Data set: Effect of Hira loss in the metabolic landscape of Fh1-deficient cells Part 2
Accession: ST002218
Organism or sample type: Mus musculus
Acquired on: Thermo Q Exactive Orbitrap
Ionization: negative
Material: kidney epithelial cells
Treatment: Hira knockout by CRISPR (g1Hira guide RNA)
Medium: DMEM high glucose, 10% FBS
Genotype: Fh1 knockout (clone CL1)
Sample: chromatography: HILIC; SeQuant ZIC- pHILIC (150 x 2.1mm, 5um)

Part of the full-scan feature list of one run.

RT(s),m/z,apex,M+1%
1078,167.961,1.4e6,-
1083,408.856,3.0e6,11
1083,355.873,2.6e6,-
1083,628.771,2.6e6,9
1083,375.869,2.2e6,-
1083,840.701,1.6e6,-
1084,350.870,1.3e7,3
1084,416.842,1.2e7,6
1084,456.835,4.9e6,-
1084,522.807,3.9e6,-
1084,562.799,2.2e6,-
1084,500.825,1.9e6,-
1085,244.906,2.7e7,2
1085,310.878,1.8e7,3
1085,288.896,3.5e6,5
1085,95.986,2.7e6,-
1085,472.809,2.3e6,-
1085,538.781,2.0e6,-
1085,516.799,1.4e6,-
1087,204.913,3.3e7,2
1087,178.934,1.3e7,1
1087,366.844,6.6e6,4
1087,432.816,6.2e6,8
1087,554.754,1.7e6,-
1088,260.880,1.7e7,3
1088,182.931,1.7e7,2
1088,326.852,1.2e7,4
1088,138.942,1.0e7,-
1088,382.818,4.5e6,3
1088,448.790,4.0e6,6
1088,304.870,3.7e6,-
1088,532.772,1.4e6,-
1088,426.808,1.3e6,-
1088,488.783,1.3e6,-
1089,342.826,8.0e6,3
1089,200.942,4.1e6,-
1089,464.764,3.0e6,7
1089,80.012,2.7e6,-
1091,220.887,3.1e7,2
1091,276.854,9.5e6,2
1091,398.792,2.7e6,3
1091,194.908,2.3e6,-
1091,282.888,1.8e6,-
1091,404.826,1.8e6,5
1091,442.782,1.4e6,-
1092,116.960,3.4e7,1
1092,160.949,1.9e7,2
1092,139.976,1.4e7,-
1092,95.986,8.6e6,1
1092,72.970,5.3e6,-
1092,320.844,5.2e6,5
1092,358.800,4.2e6,4
1092,154.915,3.8e6,-
1092,336.818,3.4e6,3
1092,420.800,2.0e6,-
1092,480.738,1.8e6,-
1092,216.916,1.5e6,-
1093,236.861,1.7e7,2
1093,198.905,1.1e7,3
1093,292.828,2.1e6,-
1093,298.862,1.6e6,-
1093,260.906,1.4e6,-
1094,115.077,2.5e6,-
1103,91.022,2.7e6,-
1105,101.061,7.1e6,-
1107,93.035,1.7e6,-
1136,100.986,9.8e6,1
1136,162.960,6.2e6,-
1136,228.932,5.4e6,-
1136,188.939,4.1e6,-
1136,166.957,4.0e6,-
1136,122.968,3.7e6,-
1136,184.968,2.7e6,-
1136,204.913,2.7e6,-
1136,294.904,2.5e6,-
1136,244.906,2.3e6,-
1136,144.975,2.2e6,-
1136,334.897,2.0e6,-
1136,310.878,1.8e6,-
1136,116.960,1.8e6,-
1136,400.868,1.6e6,-
1136,416.842,1.3e6,-
1143,162.960,3.1e6,-
1143,228.932,2.6e6,3
1143,188.939,1.5e6,-
1143,122.968,1.3e6,-
1143,166.957,1.3e6,-
1144,101.061,7.0e6,-
1158,91.022,2.5e6,-
1170,101.061,6.7e6,6
1170,91.022,2.8e6,-
1185,96.970,1.3e6,-
1187,91.022,2.8e6,-
1190,101.061,6.7e6,-
1193,93.035,1.7e6,-
1199,91.022,2.7e6,-
1212,101.061,6.9e6,6
1220,91.022,2.7e6,-
1236,169.098,1.6e6,8
1257,101.061,6.5e6,-
1268,91.022,2.7e6,-
1285,87.045,1.3e6,-
1293,91.022,2.8e6,-
1294,87.045,1.3e6,-
1314,101.061,7.3e6,-
1318,101.061,7.2e6,-
1323,101.061,7.3e6,-
1323,91.022,2.8e6,-
1328,91.022,2.7e6,-
1334,87.045,1.3e6,-
1340,91.022,2.4e6,-
1348,101.061,7.4e6,-
1348,87.045,1.3e6,-
1377,166.054,2.9e6,-
1377,91.022,2.8e6,-
1382,166.054,2.9e6,-
1383,87.045,1.3e6,-
1388,87.045,1.3e6,-
1396,166.054,3.1e6,-
1402,91.022,2.6e6,-
1406,87.045,1.4e6,-
1413,91.022,2.8e6,-
1414,87.045,1.3e6,-
1424,166.054,3.2e6,-
1424,91.022,2.8e6,-
1424,87.045,1.3e6,-
1433,91.022,2.8e6,-
1435,143.108,2.4e6,-
1436,87.045,1.4e6,-
1441,91.022,2.7e6,-
1445,166.054,3.4e6,-
1445,171.139,1.6e6,-
1447,87.045,1.4e6,-
1455,101.061,6.7e6,-
1458,166.054,3.4e6,-
1465,166.054,3.5e6,-
1469,87.045,1.4e6,-
1475,87.045,1.3e6,-
1479,91.022,2.8e6,-
1483,91.022,2.9e6,-
1489,166.054,3.6e6,-
1494,143.108,2.3e6,-
1498,91.022,2.9e6,-
